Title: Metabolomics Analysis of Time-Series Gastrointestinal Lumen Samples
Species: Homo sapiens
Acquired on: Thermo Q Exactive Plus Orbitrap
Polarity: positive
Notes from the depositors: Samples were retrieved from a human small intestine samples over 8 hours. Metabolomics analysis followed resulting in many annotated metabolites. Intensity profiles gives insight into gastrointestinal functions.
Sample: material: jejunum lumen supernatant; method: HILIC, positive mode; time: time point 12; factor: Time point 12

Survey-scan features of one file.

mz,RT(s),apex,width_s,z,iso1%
117.091,77,3.1e5,3,-,-
344.174,77,2.9e5,2,-,-
269.129,77,5.0e5,2,1,18
591.318,77,4.1e5,7,1,54
514.139,77,3.4e5,2,-,-
118.065,78,2.5e6,3,-,-
216.196,78,7.5e5,2,-,-
214.148,78,4.7e5,2,-,-
252.054,78,4.2e5,2,-,-
590.310,78,4.0e5,4,-,-
432.192,78,3.4e5,2,-,-
216.160,78,3.1e5,2,-,-
111.056,78,2.8e5,2,-,-
214.035,78,5.5e5,1,-,-
165.113,78,4.6e5,2,-,-
605.334,78,2.6e5,2,-,-
434.076,79,1.3e6,4,1,18
88.112,79,8.9e5,26,-,-
451.103,79,6.8e5,2,-,-
358.140,79,3.5e5,2,-,-
379.151,79,2.6e5,2,-,-
329.133,79,1.4e6,4,1,20
205.098,79,8.1e5,6,1,14
102.128,80,1.3e6,11,-,-
283.152,80,5.3e5,2,-,-
574.342,80,4.2e5,2,-,-
417.049,80,3.3e5,2,-,-
169.123,80,2.5e6,3,1,9
107.086,80,2.4e6,2,1,9
151.112,80,1.1e6,3,1,9
404.175,80,6.6e5,2,-,-
272.223,80,6.5e5,2,-,-
418.190,80,5.8e5,2,1,18
315.117,80,4.3e5,3,-,-
278.197,80,4.1e5,3,-,-
244.155,80,3.8e5,2,-,-
133.101,80,2.9e5,3,-,-
91.054,80,2.8e5,3,-,-
186.149,80,2.8e5,3,-,-
347.077,80,2.7e5,2,-,-
226.054,80,2.2e6,2,1,10
77.039,80,1.5e6,12,-,-
347.161,80,1.3e6,2,1,17
271.112,80,7.6e5,2,-,-
597.272,81,9.2e5,3,1,32
337.093,81,7.0e5,2,-,-
345.182,81,4.8e5,2,-,-
313.155,81,4.5e5,2,-,-
590.311,81,2.9e5,2,-,-
354.119,81,1.1e6,2,-,-
88.112,81,8.4e5,3,-,-
163.039,81,4.1e5,2,-,-
144.066,82,1.5e6,2,-,-
144.102,82,9.5e5,2,-,-
74.097,82,2.1e6,7,-,-
114.092,82,1.7e6,2,-,-
124.087,82,4.1e5,15,-,-
446.327,82,2.6e5,3,-,-
714.568,82,2.5e5,2,-,-
168.066,83,1.9e6,2,1,11
110.060,83,1.7e6,2,1,6
60.045,83,8.3e5,5,-,-
293.081,83,7.1e5,2,-,-
270.005,83,4.1e5,2,-,-
282.076,83,3.0e5,2,-,-
338.139,83,2.9e5,2,-,-
207.059,84,1.1e6,3,1,10
388.176,84,3.0e5,3,-,-
134.060,84,2.5e5,1,-,-
374.128,84,8.4e5,2,-,-
214.150,84,5.5e5,2,-,-
285.124,84,2.9e5,3,1,10
331.130,85,6.4e5,3,1,17
162.055,85,4.1e5,2,-,-
337.092,85,3.7e5,2,-,-
508.059,85,9.7e5,4,1,16
663.231,85,4.0e5,4,1,45
631.241,85,3.6e5,5,1,40
134.064,85,3.1e5,3,-,-
428.102,86,7.6e5,3,1,23
198.059,86,7.1e5,2,1,9
525.085,86,6.0e5,3,1,25
422.076,86,3.2e5,3,1,24
445.128,86,2.5e5,3,-,-
370.096,86,9.2e5,3,1,21
322.167,86,6.2e5,2,1,16
290.139,86,5.3e5,3,1,19
294.136,86,3.4e5,2,-,-
372.112,86,3.1e5,3,-,-
615.246,87,3.8e5,2,1,36
318.134,87,3.2e5,2,-,-
647.236,87,2.5e5,4,1,39
438.359,87,1.1e6,2,1,27
230.176,88,1.2e6,2,1,12
212.165,88,7.9e5,2,1,13
275.234,88,4.8e5,2,-,-
451.103,88,3.1e5,2,-,-
412.245,88,4.4e5,2,-,-
266.103,88,3.5e5,3,-,-
457.303,88,2.9e5,2,-,-
243.171,89,4.0e5,2,-,-
257.223,89,2.8e5,2,-,-
301.038,89,2.6e5,2,-,-
361.140,89,2.6e5,4,-,-
123.044,89,2.5e5,2,-,-
74.097,89,2.0e6,5,-,-
563.267,89,6.3e5,2,1,46
317.114,89,5.2e5,2,-,-
381.166,89,5.0e5,2,-,-
227.092,89,3.1e5,4,-,-
92.037,89,2.7e5,3,-,-
353.135,90,6.5e5,3,-,-
322.144,90,5.1e5,2,-,-
336.109,90,5.1e5,2,-,-
412.107,90,4.5e5,2,-,-
321.145,90,4.2e5,2,-,-
277.086,90,1.8e6,2,-,-
319.130,90,1.7e6,4,1,16
383.092,90,1.4e6,2,-,-
266.081,90,1.4e6,2,-,-
254.010,90,7.3e5,2,-,-
169.098,90,7.2e5,2,-,-
273.055,90,5.9e5,2,-,-
163.039,90,5.2e5,1,-,-
62.262,90,5.1e5,2,-,-
302.103,90,4.8e5,4,-,-
62.263,90,3.2e5,2,-,-
198.149,90,2.4e6,2,-,-
465.304,90,2.4e6,2,-,-
216.160,90,1.8e6,1,-,-
285.124,90,6.2e5,2,1,27
593.335,90,3.1e5,2,-,-
317.150,90,3.0e5,2,-,-
331.130,91,2.4e6,2,1,16
77.039,91,1.6e6,8,-,-
497.349,91,1.5e6,2,1,37
479.338,91,1.1e6,2,1,27
598.280,91,1.0e6,2,-,-
539.266,91,9.1e5,2,1,38
223.170,91,8.3e5,2,-,-
253.134,91,7.9e5,3,-,-
499.364,91,7.3e5,2,-,-
469.317,91,7.2e5,2,-,-
512.360,91,5.5e5,2,1,32
486.344,91,5.3e5,2,-,-
532.331,91,5.2e5,2,-,-
510.344,91,5.0e5,2,-,-
221.154,91,4.8e5,3,-,-
239.165,91,4.6e5,3,-,-
255.160,91,4.4e5,3,-,-
484.328,91,4.2e5,2,1,37
647.236,91,4.1e5,2,-,-
451.306,91,4.1e5,2,1,33
540.391,91,4.0e5,2,1,19
514.375,91,3.9e5,3,-,-
525.379,91,3.9e5,2,-,-
467.300,91,3.8e5,2,-,-
271.145,91,3.7e5,2,-,-
505.353,91,3.7e5,2,-,-
241.180,91,3.7e5,2,-,-
461.329,91,3.6e5,2,-,-
556.386,91,3.5e5,2,1,17
507.370,91,3.4e5,2,-,-
284.116,91,3.4e5,2,-,-
456.296,91,3.1e5,2,-,-
423.275,91,3.1e5,2,-,-
542.406,91,2.9e5,2,1,22
482.313,91,2.9e5,2,-,-
488.360,91,2.9e5,2,-,-
519.333,91,2.9e5,3,-,-
195.114,91,2.6e5,2,-,-
597.272,91,2.5e5,2,-,-
495.333,92,9.4e5,2,1,31
349.140,92,9.2e5,2,1,14
313.155,92,8.8e5,2,1,17
443.301,92,8.8e5,2,-,-
523.364,92,5.7e5,3,-,-
530.371,92,5.6e5,2,1,33
647.272,92,5.4e5,1,-,-
160.134,92,5.0e5,1,-,-
315.135,92,4.9e5,4,1,25
441.286,92,4.8e5,2,-,-
210.112,92,4.8e5,3,-,-
481.354,92,4.6e5,3,-,-
513.343,92,4.6e5,2,-,-
477.322,92,4.4e5,2,-,-
237.149,92,4.3e5,2,-,-
219.139,92,4.3e5,2,-,-
631.241,92,3.7e5,2,-,-
471.333,92,3.7e5,2,-,-
521.348,92,3.6e5,3,-,-
493.317,92,3.4e5,3,-,-
460.329,92,3.2e5,2,-,-
227.128,92,3.1e5,2,-,-
105.070,92,3.0e5,3,-,-
558.402,92,3.0e5,2,-,-
528.355,92,2.9e5,2,-,-
425.291,92,2.7e5,3,-,-
214.109,92,2.7e5,5,-,-
458.312,92,2.7e5,2,-,-
